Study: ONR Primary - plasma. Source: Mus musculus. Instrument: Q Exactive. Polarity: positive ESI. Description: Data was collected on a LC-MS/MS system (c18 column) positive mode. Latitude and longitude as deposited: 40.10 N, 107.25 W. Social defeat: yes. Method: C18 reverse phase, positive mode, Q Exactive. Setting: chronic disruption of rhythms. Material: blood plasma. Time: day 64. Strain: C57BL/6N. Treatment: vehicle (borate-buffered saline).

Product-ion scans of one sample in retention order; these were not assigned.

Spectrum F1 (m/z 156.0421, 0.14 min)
156.0422: 100%
113.9636: 51%
72.9374: 50%
131.9742: 30%
74.0966: 20%
90.9479: 16%
114.9660: 10%
115.9642: 8%
130.0631: 8%
132.9586: 4%

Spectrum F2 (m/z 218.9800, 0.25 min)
82.9450: 100%
159.0506: 67%
177.0611: 36%
90.9767: 23%
62.9821: 13%
98.9749: 10%
116.9860: 8%
86.9929: 7%
80.9480: 2%

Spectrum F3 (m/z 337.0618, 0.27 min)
337.0615: 100%
204.0243: 30%
279.0561: 17%
132.0032: 17%
203.0766: 15%
175.0454: 10%
217.0561: 7%
138.0524: 7%
247.0661: 7%
146.0190: 6%
221.0872: 6%
233.0512: 6%
178.0082: 6%
62.9821: 4%
140.0679: 4%
261.0450: 4%
160.0344: 4%
164.0295: 3%
265.0650: 2%
80.9480: 2%
189.0615: 2%
235.0669: 2%
191.0766: 2%
182.0425: 1%
221.0510: 1%
72.0810: 1%
134.0186: 1%
77.9689: 1%

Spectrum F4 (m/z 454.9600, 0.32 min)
396.9909: 100%
80.9479: 51%
418.9801: 35%
331.0444: 23%
338.9214: 8%
244.7238: 6%
316.6767: 5%
60.0476: 4%

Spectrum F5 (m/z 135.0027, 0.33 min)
91.0542: 100%
119.0492: 52%
131.0189: 19%
135.0026: 14%
92.0592: 9%
89.0222: 8%
88.0394: 5%
63.0069: 5%
107.0491: 4%
118.0649: 4%
62.9821: 3%
88.0297: 2%

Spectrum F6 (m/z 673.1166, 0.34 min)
337.0617: 100%
315.0794: 86%
381.0261: 29%
204.0246: 10%
203.0758: 4%
91.9123: 4%
338.0610: 4%
673.1149: 3%
263.7458: 3%
498.7379: 3%
132.0029: 3%
190.8889: 3%
177.1185: 3%
199.9907: 2%

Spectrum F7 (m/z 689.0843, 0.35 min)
315.0794: 100%
353.0348: 25%
396.9935: 12%
182.0427: 3%
337.0598: 3%
183.9108: 2%
521.3140: 2%
679.3756: 2%

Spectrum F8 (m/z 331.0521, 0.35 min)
287.0547: 100%
331.0503: 87%
225.0547: 72%
243.0652: 60%
56.9653: 42%
269.0444: 36%
305.0652: 28%
199.0754: 20%
261.0755: 15%
164.0232: 13%
125.1073: 10%
217.0864: 9%
142.0175: 9%
144.0331: 9%
201.0541: 8%
231.0656: 8%
172.0281: 7%
183.0440: 7%
181.0647: 6%
200.0231: 6%
72.9599: 6%
251.0347: 6%
128.0021: 5%
213.0551: 5%
245.0444: 5%
146.0126: 5%
197.0601: 5%
109.9915: 5%

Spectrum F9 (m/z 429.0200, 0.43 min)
331.0446: 100%
287.0544: 55%
136.0620: 35%
243.0652: 33%
225.0540: 29%
305.0645: 20%
269.0438: 19%
261.0753: 12%
56.9653: 5%
199.0750: 4%
349.0557: 4%
164.0239: 4%
217.0861: 3%
401.3746: 3%
318.1402: 2%
137.0664: 2%
231.0202: 2%
197.0592: 2%
168.0928: 2%
82.0858: 2%
302.3083: 2%
209.9086: 2%

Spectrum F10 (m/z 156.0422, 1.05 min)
156.0422: 100%
113.9638: 37%
72.9374: 30%
74.0967: 10%
115.9641: 7%
130.0626: 7%
114.9644: 7%
73.9377: 7%
133.9747: 7%
132.9755: 7%
138.9848: 6%
110.0717: 6%
59.9124: 5%

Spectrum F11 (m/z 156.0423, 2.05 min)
156.0422: 100%
113.9636: 32%
72.9374: 23%
74.0968: 21%
131.9741: 9%
115.9641: 9%
114.9669: 7%
90.9477: 7%
130.0634: 7%
132.9759: 5%
127.9923: 4%

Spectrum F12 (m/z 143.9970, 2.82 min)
84.9598: 100%
122.0192: 66%
120.0237: 19%
102.9704: 16%
97.0079: 11%
121.9660: 11%
120.9809: 9%
56.9654: 2%
121.0267: 2%

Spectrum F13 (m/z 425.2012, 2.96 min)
425.2005: 100%
365.1684: 76%
322.1627: 24%
366.1704: 6%
272.7329: 5%
371.3710: 5%
73.0088: 5%
121.9086: 5%
127.9551: 5%
172.0725: 4%
79.8927: 4%

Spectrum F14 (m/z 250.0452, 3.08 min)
250.0451: 100%
232.1702: 12%
91.9105: 7%
132.8836: 6%
56.0452: 5%

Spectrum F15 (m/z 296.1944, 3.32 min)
236.1620: 100%
250.9388: 11%
232.9279: 11%
118.8648: 8%

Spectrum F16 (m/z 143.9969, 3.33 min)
84.9598: 100%
122.0191: 58%
102.9702: 20%
120.0237: 17%
97.0075: 13%
121.9662: 9%
120.9809: 4%
98.0968: 2%

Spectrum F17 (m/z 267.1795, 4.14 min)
267.1792: 100%
207.1472: 22%
83.0218: 18%
158.0101: 1%
238.8725: 1%
70.0985: 1%

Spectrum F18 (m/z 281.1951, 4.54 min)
281.1949: 100%
83.0217: 20%
221.1628: 17%
82.9449: 5%
62.0653: 3%
118.0946: 3%
57.0237: 3%

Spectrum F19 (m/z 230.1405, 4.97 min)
230.1396: 100%
84.9598: 14%
148.0864: 10%
168.8289: 6%

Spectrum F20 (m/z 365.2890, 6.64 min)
365.2893: 100%
305.2571: 10%
360.0853: 8%
83.0222: 8%
70.9872: 6%

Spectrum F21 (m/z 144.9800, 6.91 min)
121.9662: 100%
62.9295: 20%
103.9556: 15%
144.9819: 3%

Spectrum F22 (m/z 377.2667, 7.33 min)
377.2665: 100%
120.8529: 6%
242.2693: 6%

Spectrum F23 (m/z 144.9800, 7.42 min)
121.9662: 100%
62.9295: 19%
103.9557: 14%
144.9823: 4%

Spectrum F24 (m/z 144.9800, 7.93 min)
121.9662: 100%
62.9295: 21%
103.9556: 14%
144.9822: 3%

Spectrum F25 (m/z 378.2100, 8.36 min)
355.1929: 100%
337.1815: 83%
335.1662: 48%
338.1844: 7%
224.7676: 7%
130.9786: 6%
225.9279: 6%
277.1797: 6%
58.9186: 5%
61.9666: 5%

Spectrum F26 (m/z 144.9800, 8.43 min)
121.9661: 100%
62.9295: 21%
103.9555: 16%
144.9821: 3%

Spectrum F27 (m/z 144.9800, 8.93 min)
121.9662: 100%
62.9295: 19%
103.9556: 15%
144.9822: 3%

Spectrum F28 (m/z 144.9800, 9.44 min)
121.9662: 100%
62.9295: 21%
103.9556: 14%
144.9819: 3%

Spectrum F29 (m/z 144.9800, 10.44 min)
121.9662: 100%
62.9294: 19%
103.9558: 13%
120.9646: 5%
144.9828: 3%

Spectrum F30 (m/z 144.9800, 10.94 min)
121.9662: 100%
62.9295: 23%
103.9557: 11%
120.9649: 3%

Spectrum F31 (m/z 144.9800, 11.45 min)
121.9662: 100%
62.9295: 22%
103.9556: 14%
144.9822: 3%

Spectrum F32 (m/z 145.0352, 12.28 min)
122.0192: 100%
121.9661: 62%
62.9294: 12%
97.0076: 9%
103.9555: 9%
84.9598: 8%
99.0442: 3%
78.9972: 3%
104.0088: 3%
